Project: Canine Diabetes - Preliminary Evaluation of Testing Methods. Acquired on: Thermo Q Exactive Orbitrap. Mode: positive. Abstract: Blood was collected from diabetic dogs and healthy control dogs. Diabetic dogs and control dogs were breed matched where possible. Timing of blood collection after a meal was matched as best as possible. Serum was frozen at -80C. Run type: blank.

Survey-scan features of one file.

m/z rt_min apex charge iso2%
149.082 0.06 1.1e6 - -
128.056 0.06 2.3e6 - -
113.045 0.06 1.7e6 - -
127.072 0.06 1.2e6 - -
129.040 0.06 1.1e6 - -
126.077 0.06 5.2e5 - -
172.956 0.06 1.2e7 - -
434.229 0.06 9.3e6 1 6
124.087 0.06 3.5e6 - -
77.998 0.06 3.0e6 - -
144.982 0.06 2.1e6 - -
780.551 0.06 2.0e6 1 -
782.567 0.06 1.8e6 1 -
171.959 0.06 1.7e6 - -
808.582 0.06 1.4e6 1 -
806.567 0.06 1.3e6 1 -
146.980 0.06 9.7e5 - -
834.597 0.06 7.3e5 1 -
832.583 0.06 7.3e5 1 -
197.000 0.06 6.0e5 - -
758.568 0.07 1.2e7 1 15
784.583 0.07 5.0e6 1 18
406.747 0.07 4.6e6 2 -
810.599 0.07 4.1e6 1 16
112.519 0.07 2.6e6 - -
419.755 0.07 2.2e6 2 -
101.071 0.07 1.8e6 - -
432.762 0.07 1.4e6 2 -
282.909 0.07 1.0e6 1 -
247.166 0.07 1.0e6 - -
418.746 0.07 9.8e5 2 -
406.249 0.07 8.7e5 - -
105.042 0.07 8.1e5 - -
77.500 0.07 7.2e5 - -
417.739 0.07 7.2e5 2 -
431.754 0.07 6.5e5 - -
369.350 0.07 5.7e5 - -
100.014 0.07 5.4e5 - -
111.020 0.07 8.8e7 - -
89.507 0.07 8.3e7 - -
112.018 0.07 3.4e7 - -
109.522 0.07 3.3e7 - -
98.014 0.07 1.6e7 - -
99.512 0.07 1.1e7 - -
90.507 0.07 8.2e6 - -
89.008 0.07 7.9e6 - -
111.521 0.07 6.6e6 - -
131.533 0.07 6.0e6 - -
181.988 0.07 5.3e6 - -
113.016 0.07 5.3e6 - -
100.510 0.07 3.8e6 - -
186.980 0.07 2.6e6 1 17
132.531 0.07 2.3e6 - -
111.518 0.07 2.2e6 - -
140.961 0.07 1.4e6 - -
114.016 0.07 1.1e6 - -
139.988 0.07 1.0e6 - -
226.011 0.07 9.1e5 - -
100.011 0.07 8.7e5 - -
130.533 0.07 7.4e5 - -
140.995 0.07 5.7e5 - -
110.020 0.07 3.6e8 - -
98.512 0.07 1.6e8 - -
182.985 0.07 6.1e7 1 11
102.034 0.07 5.3e7 - -
110.521 0.07 3.6e7 - -
109.023 0.07 2.3e7 - -
141.958 0.07 1.6e7 1 3
81.520 0.07 1.1e7 - -
97.514 0.07 1.1e7 - -
99.014 0.07 9.9e6 - -
154.990 0.07 8.8e6 1 5
77.999 0.07 5.9e6 - -
113.963 0.07 5.9e6 - -
167.012 0.07 5.8e6 1 -
88.509 0.07 5.0e6 - -
102.535 0.07 4.6e6 - -
90.008 0.07 4.4e6 - -
122.547 0.07 4.1e6 - -
180.989 0.07 3.9e6 - -
83.060 0.07 3.8e6 1 -
138.995 0.07 1.9e6 - -
224.011 0.07 1.9e6 - -
328.914 0.07 1.6e6 - -
145.035 0.07 1.6e6 - -
117.028 0.07 1.6e6 - -
159.969 0.07 1.5e6 - -
119.025 0.07 1.1e6 - -
287.888 0.07 1.1e6 - -
139.963 0.07 9.8e5 - -
148.474 0.07 9.7e5 - -
200.995 0.07 6.4e5 - -
105.520 0.07 6.3e5 - -
137.987 0.07 6.2e5 - -
107.517 0.07 5.8e5 - -
153.993 0.07 5.6e5 - -
152.994 0.07 5.2e5 - -
162.998 0.07 1.1e6 - -
130.521 0.07 8.9e5 - -
195.993 0.07 7.9e5 - -
116.524 0.07 5.2e5 - -
171.992 0.08 2.9e6 - -
199.987 0.08 1.5e6 - -
158.961 0.08 2.7e6 1 -
130.966 0.08 1.2e6 - -
104.107 0.11 9.4e5 - -
115.075 0.12 5.5e6 1 -
101.060 0.14 4.2e6 1 -
99.080 0.14 6.3e5 - -
185.023 0.15 6.6e5 1 -
129.091 0.16 3.0e6 1 -
74.060 0.16 1.9e6 - -
143.106 0.16 1.6e6 - -
85.065 0.16 6.9e5 1 -
87.044 0.16 1.5e6 - -
111.080 0.16 9.9e5 1 -
125.096 0.16 9.9e5 - -
113.096 0.16 7.6e5 1 -
127.075 0.18 9.8e5 - -
113.060 0.18 1.2e6 - -
85.028 0.18 5.4e5 - -
141.091 0.19 7.2e5 - -
127.112 0.19 6.9e5 1 -
99.044 0.20 7.3e5 - -
200.995 0.20 7.5e5 - -
139.112 0.20 5.2e5 1 -
157.122 0.21 9.0e5 - -
117.055 0.21 6.1e5 - -
108.536 0.21 5.9e5 - -
171.138 0.21 5.2e5 - -
114.055 0.22 6.0e5 1 -
88.076 0.23 7.1e5 1 -
119.081 0.23 1.4e6 1 -
140.068 0.45 7.7e5 - -
158.002 0.55 4.4e7 1 1
120.023 0.55 3.5e7 1 1
130.008 0.55 2.8e7 1 1
148.018 0.55 1.8e7 1 1
134.987 0.55 1.0e7 1 1
106.992 0.55 9.6e6 1 1
143.039 0.55 9.6e6 1 -
125.002 0.55 8.8e6 1 1
176.013 0.55 8.4e6 1 1
152.997 0.55 7.5e6 1 1
102.013 0.55 6.6e6 1 -
138.034 0.55 5.2e6 1 -
161.050 0.55 4.3e6 1 -
166.029 0.55 2.6e6 1 -
172.018 0.55 2.3e6 1 -
78.997 0.55 2.0e6 - -
198.000 0.55 1.7e6 - -
134.003 0.55 1.6e6 - -
184.969 0.55 1.5e6 - -
124.018 0.55 1.3e6 - -
144.023 0.55 1.1e6 1 -
179.060 0.55 9.6e5 1 -
207.985 0.55 9.1e5 - -
116.976 0.55 8.7e5 - -
250.955 0.55 8.4e5 - -
147.034 0.55 8.3e5 - -
149.002 0.55 7.7e5 - -
162.034 0.55 7.6e5 - -
171.034 0.55 7.2e5 - -
199.029 0.55 7.0e5 - -
152.013 0.55 5.3e5 - -
97.008 0.55 5.5e6 - -
222.960 0.55 1.7e6 1 7
174.984 0.55 1.5e6 - -
106.008 0.55 1.2e6 - -
121.007 0.55 6.6e5 - -
119.039 0.55 5.3e5 - -
88.981 0.55 5.3e5 - -
125.986 0.58 1.0e7 1 9
141.958 0.58 7.8e6 1 5
143.997 0.58 6.2e6 1 1
81.521 0.58 2.0e6 - -
149.952 0.58 1.9e6 1 52
151.035 0.58 1.7e6 1 14
110.009 0.58 1.5e6 1 14
162.007 0.58 9.5e5 - -
105.003 0.58 9.1e5 1 16
97.028 0.58 6.5e5 - -
109.979 0.58 5.8e5 - -
90.526 0.59 2.2e7 - -
99.531 0.59 9.5e6 - -
79.018 0.59 6.2e6 - -
88.023 0.59 4.3e6 - -
122.019 0.59 4.0e6 1 -
128.019 0.59 3.8e6 1 14
150.014 0.59 3.7e6 1 -
102.034 0.59 2.6e6 - -
102.970 0.59 2.4e6 - -
70.013 0.59 2.1e6 - -
84.960 0.59 2.1e6 - -
132.003 0.59 1.8e6 1 -
145.035 0.59 1.7e6 1 4
82.537 0.59 1.6e6 - -
91.027 0.59 1.4e6 - -
118.984 0.59 1.3e6 - -
99.003 0.59 1.2e6 - -
167.963 0.59 9.3e5 - -
190.979 0.59 7.6e5 - -
146.030 0.59 6.8e5 1 15
153.948 0.59 6.7e5 - -
159.969 0.59 4.5e6 1 9
126.998 0.59 1.4e6 - -
120.981 0.59 1.0e6 - -
100.033 0.59 6.6e5 - -
163.045 0.59 5.7e5 - -
92.522 0.59 5.5e5 - -
144.982 0.60 6.8e5 - -
140.068 0.63 2.4e6 1 -
90.977 0.65 6.4e6 1 -
226.951 0.65 4.2e6 1 1
158.964 0.65 3.8e6 - -
82.026 0.65 1.5e6 1 -
220.934 0.65 7.4e5 - -
152.947 0.65 7.4e5 - -
156.042 0.66 1.2e6 1 7
274.931 0.68 5.9e5 - -
175.470 0.69 7.7e5 2 -
269.976 0.69 1.3e6 - -
145.487 0.69 1.6e6 - -
136.482 0.69 1.4e6 - -
147.990 0.69 1.2e6 - -
294.905 0.69 6.7e5 1 13
156.995 0.69 6.5e5 2 -
98.512 0.70 6.7e5 - -
118.086 0.70 3.2e6 1 -
329.942 0.70 5.8e5 1 14
127.073 0.93 7.1e5 - -
129.052 1.45 7.2e5 1 -
118.942 2.81 1.2e6 - -
116.966 4.37 6.4e5 - -
136.953 4.40 1.1e6 - -
120.981 5.21 1.4e6 - -
102.970 5.21 2.9e6 - -
148.976 5.21 1.5e6 - -
84.960 5.31 1.7e6 - -
130.965 5.38 9.6e5 - -
139.982 5.70 8.7e5 - -
122.547 5.82 5.7e5 - -
122.547 6.15 1.0e6 - -
102.128 6.24 5.8e5 1 -
162.998 6.38 5.3e5 - -
157.083 6.48 9.3e5 1 -
82.537 6.50 6.5e5 - -
194.117 6.62 1.5e6 - -
89.507 6.75 7.8e5 - -
135.101 6.81 9.4e5 1 -
157.083 6.81 8.1e5 1 -
81.520 6.85 5.2e6 - -
81.520 6.89 5.3e6 - -
81.520 6.96 5.7e6 - -
158.961 6.97 1.1e6 - -
114.091 7.07 1.1e6 1 -
81.520 7.09 6.3e6 - -
81.520 7.13 5.9e6 - -
81.520 7.16 6.3e6 - -
81.520 7.17 6.2e6 - -
81.520 7.19 6.8e6 - -
81.520 7.23 6.4e6 - -
81.520 7.28 6.6e6 - -
81.520 7.29 7.0e6 1 3
70.012 7.29 1.3e6 - -
79.018 7.31 5.9e5 - -
150.127 7.33 2.5e6 1 -
92.522 7.35 5.7e5 - -
192.138 7.35 6.2e5 1 -
89.507 7.42 1.1e6 - -
113.096 7.44 5.5e5 1 -
98.512 7.44 4.8e6 - -
82.022 7.44 5.1e5 - -
79.018 7.45 6.0e5 - -
145.035 7.48 1.4e6 - -
79.018 7.48 5.2e5 - -
89.507 7.48 1.1e6 - -
90.526 7.50 2.1e7 - -
81.520 7.50 7.9e6 - -
79.018 7.51 5.2e5 - -
344.227 7.53 6.0e5 1 -
149.117 7.57 1.7e6 1 1
171.099 7.58 2.7e6 - -
82.022 7.60 5.3e5 - -
89.507 7.62 1.2e6 - -
173.030 7.63 5.4e5 - -
81.520 7.67 8.2e6 - -
82.022 7.67 5.5e5 - -
91.027 7.69 1.5e6 - -
89.507 7.69 1.2e6 - -
82.022 7.74 5.6e5 - -
97.991 7.74 5.5e5 - -
82.022 7.79 5.4e5 - -
158.096 7.80 6.4e5 1 -
130.159 7.81 1.1e6 1 -
89.507 7.86 1.2e6 - -
89.507 7.89 1.2e6 - -
82.022 7.90 6.0e5 - -
89.507 7.93 1.3e6 - -
216.138 7.93 9.4e5 1 -
89.507 7.96 1.3e6 - -
82.022 7.96 5.7e5 - -
199.987 8.02 7.2e5 - -
89.507 8.06 1.3e6 - -
82.022 8.06 6.2e5 - -
89.507 8.09 1.3e6 - -
82.022 8.09 5.7e5 - -
89.507 8.11 1.2e6 - -
82.022 8.15 5.8e5 - -
82.022 8.19 5.9e5 - -
89.507 8.19 1.3e6 - -
89.507 8.22 1.4e6 - -
82.022 8.22 6.0e5 - -
82.022 8.26 5.8e5 - -
89.507 8.28 1.4e6 - -
82.022 8.29 6.3e5 - -
82.022 8.31 6.3e5 - -
89.507 8.31 1.3e6 - -
82.022 8.38 5.9e5 - -
89.507 8.42 1.4e6 - -
70.012 8.42 1.2e6 - -
82.022 8.42 6.3e5 - -
109.101 8.44 2.2e6 1 -
127.111 8.44 1.2e6 1 -
70.012 8.46 1.2e6 - -
89.507 8.47 1.4e6 - -
89.507 8.54 1.4e6 - -
82.022 8.54 6.5e5 - -
148.052 8.57 6.6e5 - -
82.022 8.58 6.4e5 - -
89.507 8.61 1.4e6 - -
111.537 8.62 5.2e5 - -
82.022 8.66 6.1e5 - -
167.083 8.68 8.8e6 1 -
189.065 8.68 9.3e5 1 -
363.237 8.71 6.6e5 1 2
82.022 8.72 6.9e5 - -
82.022 8.75 6.5e5 - -
89.507 8.75 1.4e6 - -
185.114 8.77 1.0e7 1 -
82.022 8.77 6.6e5 - -
163.132 8.77 9.6e6 1 1
180.159 8.77 1.2e6 1 -
107.070 8.77 1.1e6 1 -
142.070 8.78 9.4e5 - -
89.507 8.79 1.5e6 - -
89.507 8.85 1.4e6 - -
82.022 8.87 6.8e5 - -
239.088 8.91 1.5e6 1 1
89.507 8.92 1.4e6 - -
82.022 8.92 6.4e5 - -
82.022 8.95 6.6e5 - -
89.507 8.96 1.5e6 - -
89.507 8.99 1.4e6 - -
82.022 9.00 6.7e5 - -
89.507 9.03 1.4e6 - -
82.022 9.03 6.8e5 - -
89.507 9.08 1.5e6 - -
89.507 9.10 1.4e6 - -
82.022 9.12 6.9e5 - -
89.507 9.15 1.5e6 - -
82.022 9.15 6.6e5 - -
82.022 9.17 6.9e5 - -
82.022 9.18 6.0e5 - -
89.507 9.19 1.4e6 - -
82.022 9.19 6.0e5 - -
155.059 9.22 1.7e6 2 -
89.507 9.22 1.4e6 - -
82.022 9.22 6.7e5 - -
171.101 9.22 5.5e5 1 -
89.507 9.25 1.5e6 - -
70.012 9.25 1.0e6 - -
82.022 9.25 6.6e5 - -
89.507 9.27 1.4e6 - -
167.012 9.28 5.8e6 - -
89.507 9.30 1.5e6 - -
82.022 9.31 6.9e5 - -
183.078 9.32 6.8e5 1 -
213.109 9.35 3.8e6 1 -
191.127 9.35 3.6e6 1 1
101.060 9.35 1.2e6 - -
208.154 9.35 9.2e5 1 -
131.106 9.35 5.3e5 1 -
89.507 9.35 1.5e6 - -
82.022 9.38 7.0e5 - -
81.520 9.40 1.2e7 1 -
89.507 9.40 1.7e6 - -
102.532 9.40 6.9e5 - -
89.507 9.44 1.6e6 - -
89.507 9.46 1.4e6 - -
82.022 9.47 7.0e5 - -
89.507 9.52 1.5e6 - -
82.022 9.52 6.8e5 - -
89.507 9.55 1.5e6 - -
89.507 9.57 1.5e6 - -
89.507 9.60 1.6e6 - -
139.018 9.60 8.5e5 - -
89.507 9.62 1.6e6 - -
82.022 9.62 7.0e5 - -
82.022 9.67 6.6e5 - -
